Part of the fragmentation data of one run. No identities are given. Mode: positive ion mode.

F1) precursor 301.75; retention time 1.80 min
132.0641 Th, 1.00
160.0595 Th, 0.74
161.0628 Th, 0.32
133.0679 Th, 0.27
133.0711 Th, 0.18
114.0524 Th, 0.14
86.0585 Th, 0.13
74.0578 Th, 0.09
56.0476 Th, 0.09
88.0375 Th, 0.07
115.0561 Th, 0.06
60.0438 Th, 0.06
102.0533 Th, 0.05
162.0638 Th, 0.04

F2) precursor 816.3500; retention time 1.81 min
699.0535 Th, 1.00
700.0596 Th, 0.15
715.0294 Th, 0.12
361.0208 Th, 0.07
669.0801 Th, 0.06
691.0630 Th, 0.05
701.0591 Th, 0.03
677.0670 Th, 0.03
647.0919 Th, 0.03
716.0283 Th, 0.02
713.0413 Th, 0.02
376.9976 Th, 0.02
655.0869 Th, 0.02
735.0248 Th, 0.01

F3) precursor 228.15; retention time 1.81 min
132.0641 Th, 1.00
56.0487 Th, 0.85
102.0533 Th, 0.61
160.0596 Th, 0.49
86.0585 Th, 0.30
114.0524 Th, 0.22
74.0578 Th, 0.21
116.0687 Th, 0.21
84.9590 Th, 0.15
88.0375 Th, 0.13
140.9160 Th, 0.12
60.0439 Th, 0.11
58.0622 Th, 0.11
70.0637 Th, 0.09

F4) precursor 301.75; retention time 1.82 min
132.0641 Th, 1.00
160.0596 Th, 0.66
133.0679 Th, 0.30
161.0610 Th, 0.29
161.0646 Th, 0.27
86.0585 Th, 0.13
114.0524 Th, 0.12
74.0590 Th, 0.09
56.0487 Th, 0.07
88.0362 Th, 0.07
56.0466 Th, 0.05
115.0576 Th, 0.05
60.0428 Th, 0.05
162.0638 Th, 0.05

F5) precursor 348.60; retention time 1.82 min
339.0379 Th, 1.00
337.0609 Th, 0.66
281.0340 Th, 0.56
253.0362 Th, 0.35
269.0471 Th, 0.16
207.0422 Th, 0.15
204.0234 Th, 0.15
225.0538 Th, 0.14
269.0425 Th, 0.14
204.0193 Th, 0.13
287.0575 Th, 0.12
279.0536 Th, 0.10
331.0493 Th, 0.10
279.0583 Th, 0.10

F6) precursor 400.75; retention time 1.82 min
355.0020 Th, 1.00
361.0208 Th, 0.83
375.0132 Th, 0.83
376.9976 Th, 0.59
392.9724 Th, 0.22
269.0034 Th, 0.20
381.0233 Th, 0.16
390.9796 Th, 0.15
396.9899 Th, 0.15
368.9943 Th, 0.14
373.0069 Th, 0.13
311.0103 Th, 0.12
378.9955 Th, 0.12
356.0051 Th, 0.12

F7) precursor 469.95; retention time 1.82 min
361.0208 Th, 1.00
353.0263 Th, 0.18
396.9871 Th, 0.16
390.9769 Th, 0.16
375.0105 Th, 0.16
362.0244 Th, 0.12
354.9967 Th, 0.10
422.9924 Th, 0.10
376.9949 Th, 0.10
412.9619 Th, 0.09
439.9745 Th, 0.08
445.9989 Th, 0.07
458.9644 Th, 0.07
164.9160 Th, 0.07

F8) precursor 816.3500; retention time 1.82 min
699.0535 Th, 1.00
700.0597 Th, 0.14
715.0258 Th, 0.10
361.0182 Th, 0.07
669.0802 Th, 0.06
691.0557 Th, 0.04
701.0592 Th, 0.03
647.0955 Th, 0.03
677.0780 Th, 0.03
713.0488 Th, 0.02
655.0941 Th, 0.02
716.0358 Th, 0.02
376.9922 Th, 0.01
670.0864 Th, 0.01

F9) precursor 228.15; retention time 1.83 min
132.0625 Th, 1.00
56.0487 Th, 0.85
102.0547 Th, 0.60
160.0578 Th, 0.46
86.0585 Th, 0.26
114.0539 Th, 0.26
84.9577 Th, 0.19
74.0590 Th, 0.18
88.0389 Th, 0.17
140.9144 Th, 0.15
116.0717 Th, 0.12
116.0672 Th, 0.12
60.0428 Th, 0.12
58.0633 Th, 0.11

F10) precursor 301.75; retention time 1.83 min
132.0641 Th, 1.00
160.0596 Th, 0.77
161.0628 Th, 0.38
133.0663 Th, 0.32
86.0585 Th, 0.15
114.0554 Th, 0.15
114.0524 Th, 0.14
74.0590 Th, 0.11
56.0487 Th, 0.10
56.0466 Th, 0.08
88.0375 Th, 0.08
134.0689 Th, 0.06
162.0692 Th, 0.05
60.0439 Th, 0.05

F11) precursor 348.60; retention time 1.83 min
339.0379 Th, 1.00
337.0583 Th, 0.56
337.0634 Th, 0.55
281.0316 Th, 0.48
253.0362 Th, 0.29
269.0448 Th, 0.16
207.0422 Th, 0.13
204.0214 Th, 0.13
287.0551 Th, 0.11
331.0468 Th, 0.11
225.0559 Th, 0.11
181.0617 Th, 0.10
279.0583 Th, 0.10
225.0496 Th, 0.09

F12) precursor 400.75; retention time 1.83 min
355.0099 Th, 1.00
361.0208 Th, 0.82
375.0105 Th, 0.72
376.9949 Th, 0.56
392.9724 Th, 0.24
269.0011 Th, 0.20
396.9899 Th, 0.19
390.9713 Th, 0.19
390.9824 Th, 0.18
376.0143 Th, 0.14
381.0233 Th, 0.14
373.0150 Th, 0.13
356.0078 Th, 0.12
378.9900 Th, 0.11

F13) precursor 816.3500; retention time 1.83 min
699.0572 Th, 1.00
700.0597 Th, 0.14
715.0295 Th, 0.11
669.0802 Th, 0.08
361.0182 Th, 0.06
691.0630 Th, 0.05
647.0955 Th, 0.04
677.0707 Th, 0.03
701.0592 Th, 0.03
716.0321 Th, 0.02
655.0905 Th, 0.02
713.0376 Th, 0.02
670.0900 Th, 0.02
735.0211 Th, 0.02

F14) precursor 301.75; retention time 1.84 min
132.0641 Th, 1.00
160.0594 Th, 0.72
133.0662 Th, 0.35
161.0627 Th, 0.30
114.0538 Th, 0.16
86.0585 Th, 0.12
56.0486 Th, 0.08
74.0577 Th, 0.07
88.0375 Th, 0.07
74.0601 Th, 0.07
162.0637 Th, 0.05
60.0438 Th, 0.05
115.0560 Th, 0.05
102.0533 Th, 0.05

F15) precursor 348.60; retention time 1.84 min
339.0403 Th, 1.00
337.0632 Th, 0.69
281.0314 Th, 0.52
281.0267 Th, 0.41
253.0383 Th, 0.34
225.0537 Th, 0.19
269.0469 Th, 0.18
207.0461 Th, 0.17
204.0212 Th, 0.17
269.0424 Th, 0.16
287.0573 Th, 0.15
287.0526 Th, 0.15
207.0420 Th, 0.14
207.0380 Th, 0.14

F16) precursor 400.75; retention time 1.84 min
355.0017 Th, 1.00
375.0102 Th, 0.65
375.0021 Th, 0.60
361.0206 Th, 0.53
376.9946 Th, 0.44
377.0028 Th, 0.38
376.9865 Th, 0.34
361.0286 Th, 0.32
396.9868 Th, 0.24
392.9694 Th, 0.21
368.9940 Th, 0.16
269.0032 Th, 0.16
375.0238 Th, 0.16
392.9638 Th, 0.15

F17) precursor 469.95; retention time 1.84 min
361.0179 Th, 1.00
353.0208 Th, 0.30
375.0075 Th, 0.24
396.9868 Th, 0.22
390.9738 Th, 0.22
422.9892 Th, 0.21
355.0044 Th, 0.18
445.9957 Th, 0.16
376.9892 Th, 0.14
458.9611 Th, 0.14
339.0403 Th, 0.13
362.0269 Th, 0.11
164.9177 Th, 0.08
368.9832 Th, 0.08

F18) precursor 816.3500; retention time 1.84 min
699.0530 Th, 1.00
700.0555 Th, 0.14
715.0253 Th, 0.11
669.0724 Th, 0.08
361.0206 Th, 0.07
691.0552 Th, 0.04
647.0950 Th, 0.03
701.0624 Th, 0.03
677.0703 Th, 0.03
713.0409 Th, 0.02
655.0829 Th, 0.02
716.0429 Th, 0.02
376.9946 Th, 0.01
735.0168 Th, 0.01

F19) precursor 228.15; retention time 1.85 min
132.0625 Th, 1.00
56.0486 Th, 0.85
102.0533 Th, 0.75
160.0594 Th, 0.55
114.0538 Th, 0.28
86.0572 Th, 0.25
74.0601 Th, 0.17
74.0577 Th, 0.16
88.0375 Th, 0.15
116.0716 Th, 0.14
116.0686 Th, 0.14
84.9590 Th, 0.13
140.9159 Th, 0.12
60.0416 Th, 0.12

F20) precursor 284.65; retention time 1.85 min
132.0641 Th, 1.00
160.0594 Th, 0.81
114.0538 Th, 0.14
86.0585 Th, 0.09
74.0589 Th, 0.06
88.0388 Th, 0.05
102.0533 Th, 0.04
56.0486 Th, 0.03
60.0438 Th, 0.03
133.0662 Th, 0.03
161.0627 Th, 0.03
247.0912 Th, 0.02
104.0712 Th, 0.01
104.0669 Th, 0.01

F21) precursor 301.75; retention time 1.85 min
132.0641 Th, 1.00
160.0594 Th, 0.71
161.0627 Th, 0.32
133.0662 Th, 0.30
114.0523 Th, 0.14
86.0585 Th, 0.14
74.0577 Th, 0.10
74.0601 Th, 0.09
56.0486 Th, 0.07
88.0388 Th, 0.06
102.0518 Th, 0.05
115.0575 Th, 0.05
162.0637 Th, 0.05
60.0438 Th, 0.04

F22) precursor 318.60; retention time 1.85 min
315.0859 Th, 1.00
315.0809 Th, 0.96
182.0433 Th, 0.26
316.0834 Th, 0.25
317.0600 Th, 0.20
213.0437 Th, 0.19
257.0737 Th, 0.18
271.0516 Th, 0.13
316.0685 Th, 0.04
239.0635 Th, 0.03
169.0536 Th, 0.03
316.0610 Th, 0.02
243.0542 Th, 0.02
299.0460 Th, 0.02

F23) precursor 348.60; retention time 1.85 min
339.0377 Th, 1.00
337.0632 Th, 0.60
329.0955 Th, 0.47
281.0314 Th, 0.46
281.0361 Th, 0.44
253.0383 Th, 0.31
207.0420 Th, 0.21
269.0446 Th, 0.19
225.0537 Th, 0.16
269.0493 Th, 0.15
287.0550 Th, 0.13
204.0232 Th, 0.13
331.0516 Th, 0.13
181.0654 Th, 0.12

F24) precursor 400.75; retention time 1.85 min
355.0017 Th, 1.00
361.0179 Th, 0.69
375.0075 Th, 0.68
376.9974 Th, 0.56
396.9952 Th, 0.26
381.0203 Th, 0.23
390.9766 Th, 0.20
269.0009 Th, 0.18
392.9666 Th, 0.17
356.0075 Th, 0.15
373.0094 Th, 0.12
311.0150 Th, 0.11
368.9913 Th, 0.10
281.0079 Th, 0.10

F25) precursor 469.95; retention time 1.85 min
361.0179 Th, 1.00
396.9841 Th, 0.26
355.0070 Th, 0.25
375.0048 Th, 0.24
353.0340 Th, 0.22
422.9921 Th, 0.16
390.9738 Th, 0.15
362.0215 Th, 0.14
446.0075 Th, 0.14
377.0028 Th, 0.13
445.9927 Th, 0.11
412.9702 Th, 0.10
339.0506 Th, 0.10
458.9641 Th, 0.09

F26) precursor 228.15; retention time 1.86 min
132.0640 Th, 1.00
56.0475 Th, 0.75
102.0532 Th, 0.65
160.0576 Th, 0.42
86.0571 Th, 0.25
114.0538 Th, 0.25
86.0598 Th, 0.22
74.0589 Th, 0.18
116.0685 Th, 0.16
88.0374 Th, 0.12
88.0401 Th, 0.11
84.9602 Th, 0.11
58.0632 Th, 0.11
60.0416 Th, 0.09

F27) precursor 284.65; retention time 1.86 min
132.0640 Th, 1.00
160.0594 Th, 0.79
114.0538 Th, 0.14
86.0598 Th, 0.09
88.0388 Th, 0.06
74.0589 Th, 0.05
56.0486 Th, 0.03
161.0626 Th, 0.03
102.0532 Th, 0.03
133.0677 Th, 0.03
60.0438 Th, 0.03
104.0712 Th, 0.01
104.0683 Th, 0.01
247.0933 Th, 0.01

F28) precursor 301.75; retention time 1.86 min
132.0640 Th, 1.00
160.0594 Th, 0.73
133.0677 Th, 0.32
161.0608 Th, 0.31
114.0538 Th, 0.18
86.0584 Th, 0.16
74.0589 Th, 0.10
88.0388 Th, 0.08
56.0475 Th, 0.08
115.0559 Th, 0.07
88.0361 Th, 0.06
102.0532 Th, 0.05
60.0427 Th, 0.04
162.0636 Th, 0.04

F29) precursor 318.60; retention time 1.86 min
315.0833 Th, 1.00
315.0957 Th, 0.58
182.0413 Th, 0.23
316.0808 Th, 0.22
257.0736 Th, 0.16
213.0457 Th, 0.15
317.0624 Th, 0.15
271.0492 Th, 0.10
316.0658 Th, 0.04
316.0708 Th, 0.03
239.0634 Th, 0.02
169.0535 Th, 0.02
299.0459 Th, 0.02
243.0563 Th, 0.02

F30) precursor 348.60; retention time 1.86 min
339.0402 Th, 1.00
329.0953 Th, 0.89
337.0605 Th, 0.78
281.0337 Th, 0.48
253.0381 Th, 0.32
269.0446 Th, 0.26
207.0420 Th, 0.18
225.0515 Th, 0.18
269.0399 Th, 0.17
287.0572 Th, 0.17
225.0578 Th, 0.17
287.0525 Th, 0.16
204.0211 Th, 0.15
331.0541 Th, 0.14

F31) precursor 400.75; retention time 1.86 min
355.0069 Th, 1.00
375.0128 Th, 0.82
361.0258 Th, 0.63
376.9972 Th, 0.41
269.0031 Th, 0.24
396.9839 Th, 0.22
356.0048 Th, 0.22
373.0092 Th, 0.21
392.9664 Th, 0.17
331.0464 Th, 0.17
390.9709 Th, 0.17
392.9775 Th, 0.14
311.0099 Th, 0.14
368.9966 Th, 0.14

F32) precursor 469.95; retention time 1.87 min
361.0178 Th, 1.00
353.0233 Th, 0.29
375.0074 Th, 0.25
422.9948 Th, 0.19
355.0042 Th, 0.18
396.9895 Th, 0.17
362.0187 Th, 0.16
390.9737 Th, 0.15
422.9833 Th, 0.14
446.0074 Th, 0.12
418.9768 Th, 0.12
396.9755 Th, 0.12
339.0376 Th, 0.12
445.9925 Th, 0.11

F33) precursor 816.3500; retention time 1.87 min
699.0565 Th, 1.00
700.0590 Th, 0.15
715.0287 Th, 0.11
669.0795 Th, 0.08
361.0231 Th, 0.08
691.0623 Th, 0.06
701.0622 Th, 0.04
647.0912 Th, 0.04
677.0773 Th, 0.03
713.0406 Th, 0.03
376.9918 Th, 0.02
716.0238 Th, 0.02
670.0820 Th, 0.02
655.0898 Th, 0.02

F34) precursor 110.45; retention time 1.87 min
58.0632 Th, 1.00
84.9590 Th, 0.43
59.0709 Th, 0.28
59.0731 Th, 0.26
56.0486 Th, 0.21
56.9624 Th, 0.09
71.0588 Th, 0.09
65.0374 Th, 0.07
60.0786 Th, 0.07
104.1056 Th, 0.06
60.0808 Th, 0.05
71.0565 Th, 0.05
68.9809 Th, 0.05
74.0577 Th, 0.04

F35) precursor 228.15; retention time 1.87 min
56.0486 Th, 1.00
132.0640 Th, 0.97
102.0532 Th, 0.92
160.0594 Th, 0.62
160.0629 Th, 0.42
86.0584 Th, 0.32
114.0523 Th, 0.25
86.0611 Th, 0.24
74.0577 Th, 0.20
116.0685 Th, 0.17
88.0361 Th, 0.14
116.0716 Th, 0.14
88.0401 Th, 0.12
60.0427 Th, 0.12

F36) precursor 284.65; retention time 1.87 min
132.0640 Th, 1.00
160.0594 Th, 0.84
114.0538 Th, 0.14
86.0598 Th, 0.10
74.0589 Th, 0.07
88.0388 Th, 0.06
56.0486 Th, 0.04
102.0532 Th, 0.03
161.0626 Th, 0.03
60.0427 Th, 0.03
133.0677 Th, 0.03
247.0933 Th, 0.01
104.0698 Th, 0.01

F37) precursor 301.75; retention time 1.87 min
132.0640 Th, 1.00
160.0594 Th, 0.65
133.0677 Th, 0.30
161.0626 Th, 0.30
114.0523 Th, 0.14
86.0598 Th, 0.11
74.0589 Th, 0.08
56.0486 Th, 0.07
88.0374 Th, 0.07
74.0565 Th, 0.07
115.0559 Th, 0.05
102.0518 Th, 0.04
87.0628 Th, 0.04
115.0590 Th, 0.04

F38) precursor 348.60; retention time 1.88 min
339.0376 Th, 1.00
337.0605 Th, 0.68
329.0928 Th, 0.60
329.0979 Th, 0.56
281.0289 Th, 0.44
253.0381 Th, 0.33
207.0420 Th, 0.21
337.0734 Th, 0.19
225.0536 Th, 0.18
331.0464 Th, 0.18
269.0446 Th, 0.18
204.0211 Th, 0.18
181.0615 Th, 0.14
287.0525 Th, 0.14

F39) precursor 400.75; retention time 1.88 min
355.0042 Th, 1.00
375.0101 Th, 0.50
361.0204 Th, 0.44
376.9945 Th, 0.30
390.9709 Th, 0.25
269.0031 Th, 0.24
396.9951 Th, 0.18
368.9939 Th, 0.16
287.0596 Th, 0.14
356.0074 Th, 0.14
357.0332 Th, 0.12
331.0464 Th, 0.12
392.9636 Th, 0.12
381.0256 Th, 0.12

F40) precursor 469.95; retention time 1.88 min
361.0231 Th, 1.00
375.0101 Th, 0.27
355.0016 Th, 0.26
353.0206 Th, 0.25
422.9919 Th, 0.18
390.9653 Th, 0.18
376.9972 Th, 0.16
362.0160 Th, 0.16
439.9828 Th, 0.15
339.0350 Th, 0.15
390.9792 Th, 0.14
396.9783 Th, 0.14
354.0236 Th, 0.12
317.0474 Th, 0.12

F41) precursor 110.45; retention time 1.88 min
58.0643 Th, 1.00
84.9576 Th, 0.31
59.0720 Th, 0.31
56.0475 Th, 0.23
56.9645 Th, 0.09
56.9613 Th, 0.08
74.0577 Th, 0.07
65.0374 Th, 0.07
71.0588 Th, 0.07
70.0624 Th, 0.06
60.0797 Th, 0.06
60.0775 Th, 0.06
93.0434 Th, 0.05
84.9641 Th, 0.05

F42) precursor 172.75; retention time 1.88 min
56.0486 Th, 1.00
102.0532 Th, 0.29
132.0639 Th, 0.15
86.0584 Th, 0.13
74.0589 Th, 0.12
84.9589 Th, 0.12
70.0647 Th, 0.09
60.0427 Th, 0.08
114.0537 Th, 0.08
58.0643 Th, 0.08
135.0441 Th, 0.07
104.1055 Th, 0.07
160.0575 Th, 0.06
107.0480 Th, 0.06

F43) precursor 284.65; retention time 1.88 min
132.0639 Th, 1.00
160.0611 Th, 0.74
114.0537 Th, 0.13
86.0597 Th, 0.10
88.0374 Th, 0.07
74.0589 Th, 0.06
56.0486 Th, 0.03
102.0546 Th, 0.03
60.0438 Th, 0.03
133.0677 Th, 0.03
161.0643 Th, 0.03
161.0608 Th, 0.02
104.0683 Th, 0.01
247.0910 Th, 0.01

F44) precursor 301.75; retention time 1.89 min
132.0639 Th, 1.00
160.0593 Th, 0.72
161.0625 Th, 0.36
133.0677 Th, 0.34
114.0522 Th, 0.17
86.0584 Th, 0.11
74.0589 Th, 0.11
86.0610 Th, 0.10
88.0387 Th, 0.09
56.0475 Th, 0.08
115.0559 Th, 0.05
102.0532 Th, 0.05
60.0416 Th, 0.05
134.0703 Th, 0.04

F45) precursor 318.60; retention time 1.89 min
315.0831 Th, 1.00
315.0981 Th, 0.64
182.0412 Th, 0.29
316.0832 Th, 0.22
257.0735 Th, 0.18
317.0623 Th, 0.17
213.0456 Th, 0.15
271.0514 Th, 0.10
316.0682 Th, 0.04
239.0632 Th, 0.03
316.0582 Th, 0.02
169.0535 Th, 0.02
154.0081 Th, 0.02
316.0532 Th, 0.02

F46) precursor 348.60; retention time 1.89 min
339.0400 Th, 1.00
339.0349 Th, 0.81
337.0603 Th, 0.80
281.0312 Th, 0.48
281.0359 Th, 0.47
253.0380 Th, 0.38
225.0535 Th, 0.25
207.0419 Th, 0.24
329.0927 Th, 0.24
269.0444 Th, 0.22
207.0459 Th, 0.21
287.0571 Th, 0.20
287.0523 Th, 0.19
331.0514 Th, 0.18

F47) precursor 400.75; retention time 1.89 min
355.0041 Th, 1.00
375.0045 Th, 0.50
361.0203 Th, 0.43
376.9970 Th, 0.28
392.9662 Th, 0.16
269.0007 Th, 0.15
390.9763 Th, 0.14
331.0360 Th, 0.14
396.9837 Th, 0.12
311.0172 Th, 0.12
356.0072 Th, 0.12
393.0525 Th, 0.11
373.0118 Th, 0.11
378.9894 Th, 0.09

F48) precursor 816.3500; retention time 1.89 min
699.0524 Th, 1.00
700.0624 Th, 0.18
669.0792 Th, 0.13
715.0322 Th, 0.11
361.0203 Th, 0.09
691.0583 Th, 0.07
647.0945 Th, 0.07
677.0660 Th, 0.04
713.0403 Th, 0.04
701.0544 Th, 0.03
670.0817 Th, 0.03
692.0624 Th, 0.02
717.0193 Th, 0.02
716.0272 Th, 0.02

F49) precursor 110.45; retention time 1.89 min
58.0643 Th, 1.00
84.9589 Th, 0.30
59.0720 Th, 0.29
56.0486 Th, 0.22
59.0741 Th, 0.22
56.9635 Th, 0.06
71.0576 Th, 0.06
70.0636 Th, 0.06
71.0612 Th, 0.05
60.0797 Th, 0.05
93.0434 Th, 0.04
93.0407 Th, 0.04
65.0374 Th, 0.04
55.0525 Th, 0.04

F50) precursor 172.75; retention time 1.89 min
56.0486 Th, 1.00
102.0532 Th, 0.35
132.0639 Th, 0.27
86.0597 Th, 0.18
74.0589 Th, 0.13
114.0537 Th, 0.12
60.0427 Th, 0.10
70.0624 Th, 0.09
84.9563 Th, 0.09
84.9589 Th, 0.09
88.0374 Th, 0.09
58.0632 Th, 0.08
135.0441 Th, 0.08
97.0753 Th, 0.07

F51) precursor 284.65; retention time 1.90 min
132.0639 Th, 1.00
160.0593 Th, 0.95
114.0537 Th, 0.14
86.0584 Th, 0.10
74.0589 Th, 0.06
88.0374 Th, 0.06
102.0546 Th, 0.04
133.0677 Th, 0.03
56.0475 Th, 0.03
60.0438 Th, 0.03
161.0625 Th, 0.03
104.0697 Th, 0.01
247.0932 Th, 0.01
104.0668 Th, 0.01

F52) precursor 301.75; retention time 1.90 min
132.0639 Th, 1.00
160.0593 Th, 0.63
161.0643 Th, 0.32
133.0677 Th, 0.31
114.0537 Th, 0.21
86.0584 Th, 0.17
74.0577 Th, 0.10
56.0486 Th, 0.09
88.0387 Th, 0.08
88.0361 Th, 0.08
56.0465 Th, 0.07
60.0427 Th, 0.07
115.0559 Th, 0.06
134.0671 Th, 0.06

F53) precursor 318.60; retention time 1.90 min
315.0831 Th, 1.00
182.0412 Th, 0.27
316.0832 Th, 0.23
315.1056 Th, 0.22
257.0757 Th, 0.17
213.0456 Th, 0.14
317.0623 Th, 0.11
271.0537 Th, 0.08
239.0632 Th, 0.02
169.0535 Th, 0.02
243.0540 Th, 0.02
316.0582 Th, 0.02
315.0557 Th, 0.02
154.0098 Th, 0.01

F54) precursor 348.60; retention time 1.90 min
339.0374 Th, 1.00
339.0426 Th, 0.82
337.0629 Th, 0.64
337.0552 Th, 0.53
281.0312 Th, 0.46
253.0380 Th, 0.44
281.0265 Th, 0.37
281.0382 Th, 0.36
207.0419 Th, 0.33
207.0459 Th, 0.26
225.0514 Th, 0.25
269.0421 Th, 0.24
331.0514 Th, 0.23
287.0571 Th, 0.20

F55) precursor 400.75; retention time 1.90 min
355.0041 Th, 1.00
375.0099 Th, 0.56
361.0149 Th, 0.35
376.9970 Th, 0.30
393.0636 Th, 0.19
396.9865 Th, 0.17
390.9707 Th, 0.17
368.9910 Th, 0.16
356.0020 Th, 0.16
373.0118 Th, 0.15
269.0007 Th, 0.14
393.0525 Th, 0.13
187.9602 Th, 0.13
311.0147 Th, 0.13

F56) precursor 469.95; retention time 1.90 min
361.0203 Th, 1.00
361.0283 Th, 0.82
353.0257 Th, 0.39
355.0067 Th, 0.38
396.9893 Th, 0.31
355.0146 Th, 0.29
355.0014 Th, 0.28
422.9889 Th, 0.28
396.9837 Th, 0.28
374.9963 Th, 0.27
375.0154 Th, 0.26
375.0018 Th, 0.26
390.9790 Th, 0.24
390.9707 Th, 0.23

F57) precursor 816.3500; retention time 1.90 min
699.0524 Th, 1.00
700.0587 Th, 0.15
669.0792 Th, 0.13
715.0322 Th, 0.08
715.0247 Th, 0.08
669.0646 Th, 0.08
361.0229 Th, 0.08
691.0620 Th, 0.07
691.0510 Th, 0.07
647.0909 Th, 0.07
699.0264 Th, 0.06
713.0365 Th, 0.05
677.0697 Th, 0.04
713.0552 Th, 0.03

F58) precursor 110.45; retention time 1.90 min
58.0642 Th, 1.00
59.0720 Th, 0.27
56.0485 Th, 0.23
84.9576 Th, 0.21
56.9645 Th, 0.06
71.0600 Th, 0.06
65.0385 Th, 0.05
71.0576 Th, 0.04
86.0935 Th, 0.04
74.0601 Th, 0.04
71.0623 Th, 0.04
70.0647 Th, 0.04
60.0786 Th, 0.03
74.0564 Th, 0.03

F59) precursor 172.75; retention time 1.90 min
56.0485 Th, 1.00
102.0531 Th, 0.35
86.0571 Th, 0.13
132.0639 Th, 0.13
74.0576 Th, 0.10
132.0607 Th, 0.10
135.0408 Th, 0.08
104.1055 Th, 0.08
70.0624 Th, 0.08
114.0522 Th, 0.08
58.0642 Th, 0.08
107.0450 Th, 0.07
84.9589 Th, 0.07
107.0480 Th, 0.07

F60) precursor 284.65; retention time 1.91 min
132.0639 Th, 1.00
160.0592 Th, 0.81
114.0537 Th, 0.14
86.0584 Th, 0.09
74.0588 Th, 0.06
88.0374 Th, 0.05
56.0485 Th, 0.04
102.0546 Th, 0.03
161.0625 Th, 0.03
60.0427 Th, 0.03
133.0676 Th, 0.02
104.0682 Th, 0.01

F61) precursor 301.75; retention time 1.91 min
132.0639 Th, 1.00
160.0592 Th, 0.68
161.0625 Th, 0.40
133.0660 Th, 0.31
114.0537 Th, 0.14
86.0584 Th, 0.13
74.0576 Th, 0.11
74.0601 Th, 0.09
88.0374 Th, 0.07
56.0475 Th, 0.07
102.0546 Th, 0.05
162.0653 Th, 0.05
60.0427 Th, 0.05
115.0543 Th, 0.05

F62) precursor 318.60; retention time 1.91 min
315.0830 Th, 1.00
315.0980 Th, 0.53
182.0412 Th, 0.24
316.0830 Th, 0.21
257.0734 Th, 0.15
317.0622 Th, 0.12
213.0435 Th, 0.11
271.0490 Th, 0.07
316.0681 Th, 0.03
239.0610 Th, 0.02
316.0606 Th, 0.02
169.0516 Th, 0.02
154.0080 Th, 0.02
315.0581 Th, 0.01

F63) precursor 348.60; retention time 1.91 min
339.0399 Th, 1.00
339.0347 Th, 0.91
337.0628 Th, 0.82
281.0311 Th, 0.56
281.0358 Th, 0.54
207.0418 Th, 0.39
253.0335 Th, 0.30
269.0420 Th, 0.29
253.0402 Th, 0.28
287.0499 Th, 0.26
331.0461 Th, 0.26
269.0466 Th, 0.26
287.0546 Th, 0.25
225.0513 Th, 0.25

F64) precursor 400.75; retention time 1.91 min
355.0013 Th, 1.00
375.0070 Th, 0.88
355.0092 Th, 0.83
361.0201 Th, 0.29
361.0148 Th, 0.27
361.0255 Th, 0.26
376.9969 Th, 0.26
331.0385 Th, 0.22
269.0029 Th, 0.20
361.0335 Th, 0.20
376.9915 Th, 0.19
376.9860 Th, 0.18
393.0607 Th, 0.18
356.0018 Th, 0.17

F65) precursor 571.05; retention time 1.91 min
361.0148 Th, 1.00
362.0211 Th, 0.23
317.0522 Th, 0.21
530.0361 Th, 0.21
353.0203 Th, 0.16
339.0399 Th, 0.16
315.0656 Th, 0.15
516.9415 Th, 0.15
396.9864 Th, 0.13
331.0436 Th, 0.12
502.9554 Th, 0.12
510.9108 Th, 0.11
530.5339 Th, 0.11
496.9351 Th, 0.11

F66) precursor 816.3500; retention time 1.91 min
699.0522 Th, 1.00
669.0789 Th, 0.18
700.0583 Th, 0.14
647.0942 Th, 0.11
691.0544 Th, 0.10
715.0206 Th, 0.09
361.0175 Th, 0.09
677.0694 Th, 0.06
713.0438 Th, 0.05
701.0579 Th, 0.04
735.0273 Th, 0.04
655.0893 Th, 0.03
683.0696 Th, 0.03
670.0742 Th, 0.03

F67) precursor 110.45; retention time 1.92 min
58.0642 Th, 1.00
59.0709 Th, 0.33
84.9589 Th, 0.20
56.0475 Th, 0.15
86.0961 Th, 0.06
65.0363 Th, 0.06
71.0588 Th, 0.06
74.0576 Th, 0.05
65.0385 Th, 0.04
59.0763 Th, 0.04
60.0775 Th, 0.03
56.9634 Th, 0.03
71.0611 Th, 0.03
86.0988 Th, 0.03

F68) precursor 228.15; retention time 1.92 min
132.0623 Th, 1.00
56.0485 Th, 0.98
102.0531 Th, 0.76
160.0592 Th, 0.51
114.0537 Th, 0.24
86.0584 Th, 0.22
114.0507 Th, 0.21
74.0588 Th, 0.15
88.0361 Th, 0.14
60.0427 Th, 0.12
116.0669 Th, 0.10
88.0387 Th, 0.09
189.0858 Th, 0.09
130.0486 Th, 0.09

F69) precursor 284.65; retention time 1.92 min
132.0639 Th, 1.00
160.0592 Th, 0.81
114.0537 Th, 0.14
86.0584 Th, 0.07
74.0588 Th, 0.05
88.0387 Th, 0.05
60.0427 Th, 0.03
102.0531 Th, 0.03
161.0625 Th, 0.03
133.0660 Th, 0.03
56.0485 Th, 0.03
104.0682 Th, 0.01

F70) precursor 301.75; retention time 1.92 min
132.0639 Th, 1.00
160.0592 Th, 0.79
133.0676 Th, 0.37
161.0607 Th, 0.32
114.0537 Th, 0.15
86.0584 Th, 0.15
88.0374 Th, 0.08
74.0588 Th, 0.08
56.0475 Th, 0.08
74.0564 Th, 0.07
60.0437 Th, 0.06
115.0558 Th, 0.06
162.0617 Th, 0.05
102.0531 Th, 0.05

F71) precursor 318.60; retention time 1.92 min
315.0830 Th, 1.00
315.0880 Th, 0.90
182.0412 Th, 0.26
316.0830 Th, 0.22
257.0734 Th, 0.18
317.0622 Th, 0.12
213.0435 Th, 0.12
271.0513 Th, 0.08
316.0631 Th, 0.03
239.0632 Th, 0.03
169.0534 Th, 0.02
315.0556 Th, 0.02
316.0506 Th, 0.02
154.0098 Th, 0.02

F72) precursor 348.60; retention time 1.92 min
339.0373 Th, 1.00
337.0576 Th, 0.81
281.0334 Th, 0.56
207.0418 Th, 0.35
269.0443 Th, 0.30
253.0402 Th, 0.29
204.0210 Th, 0.25
225.0492 Th, 0.23
287.0570 Th, 0.23
331.0538 Th, 0.22
251.0322 Th, 0.18
323.0620 Th, 0.17
181.0614 Th, 0.16
317.0597 Th, 0.15

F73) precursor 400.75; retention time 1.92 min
355.0013 Th, 1.00
375.0098 Th, 0.57
361.0148 Th, 0.32
390.9706 Th, 0.27
331.0385 Th, 0.27
356.0018 Th, 0.26
268.9983 Th, 0.26
393.0579 Th, 0.23
376.9969 Th, 0.21
357.0276 Th, 0.21
324.9976 Th, 0.19
373.0062 Th, 0.18
375.0505 Th, 0.17
287.0522 Th, 0.17

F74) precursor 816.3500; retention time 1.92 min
699.0522 Th, 1.00
669.0789 Th, 0.18
700.0510 Th, 0.16
715.0206 Th, 0.11
647.0942 Th, 0.11
361.0228 Th, 0.10
691.0654 Th, 0.09
713.0400 Th, 0.06
670.0887 Th, 0.06
677.0657 Th, 0.06
655.0857 Th, 0.04
735.0235 Th, 0.04
701.0541 Th, 0.04
661.0817 Th, 0.03

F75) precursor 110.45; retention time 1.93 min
58.0643 Th, 1.00
59.0721 Th, 0.21
59.0699 Th, 0.19
84.9603 Th, 0.15
84.9564 Th, 0.14
56.0486 Th, 0.13
71.0577 Th, 0.06
71.0601 Th, 0.05
65.0386 Th, 0.05
56.9635 Th, 0.04
86.0963 Th, 0.04
70.0625 Th, 0.03
60.0786 Th, 0.03
71.0624 Th, 0.03

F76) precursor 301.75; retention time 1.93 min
132.0641 Th, 1.00
160.0595 Th, 0.77
161.0627 Th, 0.37
133.0678 Th, 0.34
114.0539 Th, 0.15
86.0585 Th, 0.12
74.0577 Th, 0.08
88.0388 Th, 0.07
60.0438 Th, 0.07
88.0362 Th, 0.06
56.0476 Th, 0.06
102.0547 Th, 0.05
162.0655 Th, 0.05
115.0575 Th, 0.05

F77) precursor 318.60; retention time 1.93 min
315.0860 Th, 1.00
315.0984 Th, 0.58
182.0414 Th, 0.26
316.0810 Th, 0.22
257.0760 Th, 0.17
213.0458 Th, 0.13
317.0626 Th, 0.12
271.0517 Th, 0.08
316.0710 Th, 0.05
316.0660 Th, 0.04
239.0635 Th, 0.03
169.0555 Th, 0.02
154.0100 Th, 0.02
299.0437 Th, 0.01

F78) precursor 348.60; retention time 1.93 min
339.0378 Th, 1.00
337.0633 Th, 0.64
337.0555 Th, 0.54
281.0338 Th, 0.43
317.0601 Th, 0.40
317.0551 Th, 0.37
253.0338 Th, 0.37
281.0385 Th, 0.27
207.0441 Th, 0.26
331.0543 Th, 0.26
225.0537 Th, 0.25
331.0466 Th, 0.23
269.0447 Th, 0.22
269.0401 Th, 0.22

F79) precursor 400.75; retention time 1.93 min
355.0018 Th, 1.00
375.0049 Th, 0.32
361.0180 Th, 0.29
375.0429 Th, 0.19
269.0033 Th, 0.19
376.9975 Th, 0.18
376.9866 Th, 0.16
393.0502 Th, 0.14
356.0103 Th, 0.14
390.9628 Th, 0.13
331.0492 Th, 0.12
396.9870 Th, 0.12
331.0134 Th, 0.12
368.9941 Th, 0.11

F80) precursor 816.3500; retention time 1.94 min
699.0495 Th, 1.00
669.0690 Th, 0.31
647.0952 Th, 0.20
691.0517 Th, 0.17
700.0631 Th, 0.16
361.0153 Th, 0.14
677.0704 Th, 0.11
713.0448 Th, 0.10
715.0292 Th, 0.09
655.0903 Th, 0.09
675.0920 Th, 0.07
735.0246 Th, 0.07
670.0789 Th, 0.06
707.0298 Th, 0.06

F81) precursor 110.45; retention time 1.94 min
58.0633 Th, 1.00
59.0721 Th, 0.33
56.0476 Th, 0.17
56.0497 Th, 0.16
84.9590 Th, 0.15
71.0577 Th, 0.06
70.0625 Th, 0.05
65.0386 Th, 0.05
70.0648 Th, 0.05
74.0565 Th, 0.04
74.0590 Th, 0.04
56.9635 Th, 0.03
86.0950 Th, 0.03
56.9614 Th, 0.03

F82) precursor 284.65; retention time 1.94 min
132.0641 Th, 1.00
160.0595 Th, 0.86
114.0539 Th, 0.14
86.0598 Th, 0.10
74.0590 Th, 0.07
88.0388 Th, 0.06
102.0547 Th, 0.03
56.0486 Th, 0.03
60.0427 Th, 0.03
133.0662 Th, 0.03
161.0627 Th, 0.02
104.0698 Th, 0.01
247.0913 Th, 0.01

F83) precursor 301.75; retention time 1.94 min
132.0641 Th, 1.00
160.0595 Th, 0.65
161.0627 Th, 0.37
133.0678 Th, 0.31
114.0539 Th, 0.12
86.0598 Th, 0.12
74.0590 Th, 0.10
56.0486 Th, 0.08
88.0375 Th, 0.07
115.0560 Th, 0.04
60.0438 Th, 0.04
134.0688 Th, 0.04
162.0602 Th, 0.04
102.0519 Th, 0.04

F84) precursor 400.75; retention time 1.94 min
355.0071 Th, 1.00
375.0076 Th, 0.53
376.9920 Th, 0.41
375.0538 Th, 0.35
361.0180 Th, 0.32
327.0792 Th, 0.30
393.0529 Th, 0.30
287.0574 Th, 0.25
357.0308 Th, 0.22
331.0466 Th, 0.21
373.0176 Th, 0.21
268.9940 Th, 0.19
390.9684 Th, 0.17
269.0056 Th, 0.16

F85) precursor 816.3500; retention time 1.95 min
699.0532 Th, 1.00
669.0872 Th, 0.22
647.1024 Th, 0.17
691.0628 Th, 0.16
715.0367 Th, 0.15
700.0520 Th, 0.14
361.0207 Th, 0.14
677.0814 Th, 0.11
713.0411 Th, 0.11
670.0825 Th, 0.08
655.0831 Th, 0.06
735.0399 Th, 0.06
685.0386 Th, 0.05
337.0607 Th, 0.05

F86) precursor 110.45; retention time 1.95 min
58.0643 Th, 1.00
59.0709 Th, 0.27
56.0486 Th, 0.13
84.9577 Th, 0.10
65.0374 Th, 0.05
71.0588 Th, 0.05
65.0352 Th, 0.04
60.0808 Th, 0.04
65.0408 Th, 0.04
77.0360 Th, 0.04
70.0636 Th, 0.03
60.0547 Th, 0.03
60.0775 Th, 0.03
56.9614 Th, 0.03

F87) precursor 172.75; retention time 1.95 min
56.0486 Th, 1.00
102.0532 Th, 0.37
132.0640 Th, 0.16
86.0584 Th, 0.14
97.0740 Th, 0.09
70.0636 Th, 0.09
135.0409 Th, 0.08
74.0589 Th, 0.08
114.0538 Th, 0.08
135.0458 Th, 0.07
107.0466 Th, 0.07
58.0643 Th, 0.06
60.0427 Th, 0.06
86.0624 Th, 0.05

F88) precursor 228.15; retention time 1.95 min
56.0486 Th, 1.00
132.0640 Th, 0.91
102.0546 Th, 0.77
160.0576 Th, 0.44
86.0584 Th, 0.29
114.0538 Th, 0.21
88.0388 Th, 0.16
74.0589 Th, 0.15
116.0701 Th, 0.13
116.0655 Th, 0.11
60.0427 Th, 0.10
88.0361 Th, 0.10
58.0622 Th, 0.09
58.0643 Th, 0.08

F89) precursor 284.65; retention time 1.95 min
132.0640 Th, 1.00
160.0594 Th, 0.81
114.0538 Th, 0.13
86.0584 Th, 0.09
74.0589 Th, 0.06
88.0388 Th, 0.05
56.0486 Th, 0.03
102.0532 Th, 0.03
60.0438 Th, 0.03
161.0626 Th, 0.03
133.0661 Th, 0.03
104.0683 Th, 0.01
247.0911 Th, 0.01

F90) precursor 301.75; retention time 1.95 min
132.0640 Th, 1.00
160.0594 Th, 0.70
161.0626 Th, 0.35
133.0677 Th, 0.29
114.0553 Th, 0.14
86.0584 Th, 0.13
74.0589 Th, 0.11
88.0374 Th, 0.08
56.0486 Th, 0.07
161.0555 Th, 0.07
60.0438 Th, 0.06
115.0559 Th, 0.06
162.0636 Th, 0.05
102.0546 Th, 0.05

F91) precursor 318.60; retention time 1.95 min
315.0833 Th, 1.00
315.0883 Th, 0.82
182.0413 Th, 0.24
316.0833 Th, 0.22
257.0736 Th, 0.16
317.0649 Th, 0.12
213.0437 Th, 0.11
271.0515 Th, 0.07
316.0683 Th, 0.04
239.0612 Th, 0.03
315.0609 Th, 0.02
316.0583 Th, 0.02
169.0554 Th, 0.02
154.0099 Th, 0.02

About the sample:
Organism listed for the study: Water
Preparation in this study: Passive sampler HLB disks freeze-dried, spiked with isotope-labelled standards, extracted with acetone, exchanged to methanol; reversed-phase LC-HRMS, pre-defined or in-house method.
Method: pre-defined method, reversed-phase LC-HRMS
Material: river water passive sampler extract
Keywords: Network
